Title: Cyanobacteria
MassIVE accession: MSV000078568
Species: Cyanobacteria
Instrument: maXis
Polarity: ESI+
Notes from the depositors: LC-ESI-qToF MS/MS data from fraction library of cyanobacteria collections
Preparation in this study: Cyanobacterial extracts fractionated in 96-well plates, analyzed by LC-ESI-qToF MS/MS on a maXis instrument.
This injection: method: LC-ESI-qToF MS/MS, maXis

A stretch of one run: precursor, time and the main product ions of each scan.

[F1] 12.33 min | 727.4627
• 133.090 [76]
• 145.101 [72]
• 212.042 [64]
• 216.924 [66]
• 226.958 [53]
• 266.971 [57]
• 304.889 [62]
• 311.297 [55]
• 351.154 [62]
• 410.817 [58]
• 430.920 [95]
• 453.774 [66]
• 607.655 [53]
• 658.374 [54]
• 660.773 [54]
• 660.809 [61]
• 685.436 [317]
• 686.433 [395]
• 687.443 [95]
• 725.416 [106]
• 725.507 [138]
• 727.458 [1000]

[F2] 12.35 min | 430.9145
• 137.032 [48]
• 145.106 [67]
• 158.966 [176]
• 162.056 [55]
• 169.975 [47]
• 170.154 [68]
• 226.952 [1000]
• 227.955 [73]
• 228.949 [46]
• 252.880 [62]
• 265.952 [48]
• 298.986 [60]
• 324.256 [47]
• 339.179 [47]
• 360.140 [50]
• 361.142 [52]
• 362.920 [51]
• 398.241 [58]
• 415.246 [47]
• 428.246 [71]
• 429.281 [47]
• 429.312 [195]

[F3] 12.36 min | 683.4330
• 156.994 [55]
• 173.075 [80]
• 226.952 [94]
• 252.159 [51]
• 296.293 [58]
• 301.953 [51]
• 341.014 [52]
• 362.928 [59]
• 373.189 [52]
• 380.184 [60]
• 389.861 [62]
• 392.940 [50]
• 521.300 [74]
• 552.326 [76]
• 596.896 [50]
• 599.564 [50]
• 613.336 [82]
• 614.387 [53]
• 615.349 [51]
• 616.337 [52]
• 681.576 [77]
• 683.437 [1000]

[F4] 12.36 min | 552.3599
• 100.878 [95]
• 214.968 [99]
• 226.955 [140]
• 240.268 [101]
• 254.280 [153]
• 257.267 [164]
• 282.309 [118]
• 294.939 [112]
• 296.334 [122]
• 312.332 [116]
• 378.373 [258]
• 481.261 [125]
• 482.268 [123]
• 508.545 [1000]
• 509.548 [447]
• 549.313 [101]
• 549.466 [120]
• 550.379 [204]
• 550.414 [142]
• 550.572 [209]
• 550.631 [402]
• 552.356 [400]

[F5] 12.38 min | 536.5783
• 92.048 [83]
• 122.094 [158]
• 129.986 [91]
• 147.064 [81]
• 151.041 [79]
• 226.955 [406]
• 256.268 [110]
• 257.276 [105]
• 265.961 [306]
• 268.295 [130]
• 281.051 [93]
• 284.293 [274]
• 330.851 [99]
• 401.944 [112]
• 458.952 [107]
• 463.770 [77]
• 467.507 [110]
• 471.791 [160]
• 495.502 [79]
• 508.543 [77]
• 534.568 [191]
• 536.577 [1000]

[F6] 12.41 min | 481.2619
• 176.999 [35]
• 189.082 [41]
• 215.081 [42]
• 217.103 [35]
• 226.085 [34]
• 254.289 [40]
• 275.163 [36]
• 295.089 [44]
• 305.240 [40]
• 337.128 [43]
• 341.116 [43]
• 345.019 [44]
• 382.184 [36]
• 411.733 [43]
• 441.296 [164]
• 442.315 [49]
• 450.438 [37]
• 478.530 [46]
• 479.264 [67]
• 479.508 [41]
• 479.550 [42]
• 481.261 [1000]

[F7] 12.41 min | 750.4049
• 129.983 [35]
• 142.937 [32]
• 158.963 [34]
• 202.003 [32]
• 226.950 [92]
• 321.262 [31]
• 325.058 [40]
• 430.918 [55]
• 474.937 [42]
• 683.422 [41]
• 684.433 [44]
• 687.389 [35]
• 693.350 [37]
• 694.353 [58]
• 709.377 [1000]
• 710.381 [439]
• 711.378 [504]
• 712.379 [254]
• 713.373 [59]
• 746.843 [139]
• 747.851 [164]
• 748.857 [86]

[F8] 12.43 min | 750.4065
• 158.961 [39]
• 226.952 [85]
• 263.132 [35]
• 353.156 [29]
• 362.927 [32]
• 410.228 [29]
• 483.275 [29]
• 522.590 [31]
• 613.336 [40]
• 653.322 [43]
• 683.443 [94]
• 693.347 [66]
• 694.354 [81]
• 709.379 [1000]
• 710.380 [371]
• 711.378 [686]
• 711.897 [29]
• 712.378 [357]
• 713.390 [34]
• 728.788 [35]
• 746.844 [65]
• 747.842 [120]

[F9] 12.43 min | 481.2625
• 97.105 [81]
• 184.946 [50]
• 209.034 [58]
• 231.250 [54]
• 245.101 [49]
• 256.290 [57]
• 265.959 [53]
• 311.152 [68]
• 313.100 [57]
• 315.107 [53]
• 321.855 [66]
• 413.273 [67]
• 441.292 [91]
• 442.290 [62]
• 452.473 [67]
• 461.274 [75]
• 478.278 [59]
• 478.776 [62]
• 479.197 [53]
• 479.232 [58]
• 479.267 [54]
• 481.260 [1000]

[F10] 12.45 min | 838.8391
• 104.099 [79]
• 158.961 [95]
• 226.952 [1000]
• 294.943 [159]
• 303.203 [81]
• 359.265 [81]
• 362.922 [229]
• 430.911 [283]
• 566.836 [95]
• 566.889 [485]
• 567.887 [86]
• 568.904 [79]
• 590.859 [89]
• 634.878 [253]
• 687.521 [81]
• 702.864 [239]
• 770.857 [83]
• 771.490 [108]
• 772.503 [111]
• 772.867 [107]
• 835.550 [81]
• 838.850 [108]

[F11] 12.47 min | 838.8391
• 148.921 [73]
• 158.965 [180]
• 226.952 [1000]
• 226.988 [61]
• 227.958 [135]
• 265.961 [62]
• 362.926 [204]
• 379.382 [61]
• 430.912 [246]
• 432.986 [70]
• 444.320 [66]
• 456.855 [81]
• 498.903 [164]
• 522.606 [60]
• 566.891 [247]
• 612.407 [56]
• 634.879 [87]
• 667.844 [56]
• 702.866 [167]
• 702.966 [56]
• 770.837 [81]
• 835.559 [56]

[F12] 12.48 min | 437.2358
• 129.986 [40]
• 162.996 [41]
• 165.014 [42]
• 219.144 [50]
• 226.248 [49]
• 226.952 [51]
• 270.883 [43]
• 301.177 [48]
• 301.895 [40]
• 320.330 [41]
• 326.335 [46]
• 406.229 [52]
• 434.293 [82]
• 435.188 [49]
• 435.255 [42]
• 435.304 [41]
• 437.236 [1000]

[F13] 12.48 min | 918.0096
• 129.986 [70]
• 158.962 [70]
• 226.953 [431]
• 243.946 [67]
• 265.978 [147]
• 269.999 [76]
• 294.950 [80]
• 311.924 [69]
• 362.935 [78]
• 371.903 [83]
• 408.973 [98]
• 430.923 [119]
• 457.050 [67]
• 463.386 [69]
• 466.536 [1000]
• 467.536 [396]
• 468.544 [179]
• 532.930 [69]
• 565.251 [84]
• 605.922 [73]
• 727.873 [75]
• 914.624 [72]

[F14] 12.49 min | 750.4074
• 226.952 [18]
• 653.319 [12]
• 693.352 [24]
• 694.354 [24]
• 695.343 [26]
• 709.382 [1000]
• 710.385 [451]
• 711.382 [447]
• 712.385 [167]
• 713.388 [41]
• 746.846 [15]
• 747.857 [21]
• 750.408 [27]

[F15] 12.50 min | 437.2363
• 173.077 [54]
• 226.950 [127]
• 231.090 [54]
• 243.950 [48]
• 252.877 [79]
• 273.055 [65]
• 299.107 [62]
• 299.200 [52]
• 300.972 [52]
• 302.213 [68]
• 320.868 [69]
• 353.116 [55]
• 369.844 [48]
• 383.752 [62]
• 406.208 [72]
• 418.331 [52]
• 434.213 [48]
• 434.301 [73]
• 437.237 [1000]

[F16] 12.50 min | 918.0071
• 118.966 [47]
• 158.963 [57]
• 181.235 [51]
• 226.951 [140]
• 227.955 [83]
• 257.102 [58]
• 257.172 [48]
• 260.940 [44]
• 317.905 [44]
• 371.170 [46]
• 430.911 [70]
• 435.321 [54]
• 448.234 [45]
• 466.450 [64]
• 466.535 [1000]
• 467.540 [454]
• 468.542 [65]
• 495.570 [55]
• 498.903 [67]
• 635.889 [51]
• 645.941 [48]
• 713.792 [47]

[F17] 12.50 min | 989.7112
• 107.966 [80]
• 129.991 [89]
• 158.961 [141]
• 226.954 [356]
• 227.201 [83]
• 242.932 [83]
• 265.962 [117]
• 282.134 [92]
• 362.924 [238]
• 430.912 [123]
• 439.137 [75]
• 466.536 [85]
• 469.930 [77]
• 478.824 [73]
• 522.615 [87]
• 540.894 [83]
• 583.643 [75]
• 770.893 [89]
• 913.817 [77]
• 921.299 [75]
• 987.763 [78]
• 989.710 [1000]

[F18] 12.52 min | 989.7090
• 226.951 [136]
• 256.125 [65]
• 265.963 [77]
• 291.229 [65]
• 296.935 [72]
• 362.925 [140]
• 430.921 [158]
• 452.479 [130]
• 466.533 [223]
• 467.527 [105]
• 481.322 [79]
• 494.563 [98]
• 498.900 [132]
• 536.610 [61]
• 537.580 [65]
• 578.538 [64]
• 646.405 [80]
• 712.888 [71]
• 804.862 [72]
• 903.317 [61]
• 984.689 [61]
• 989.706 [1000]
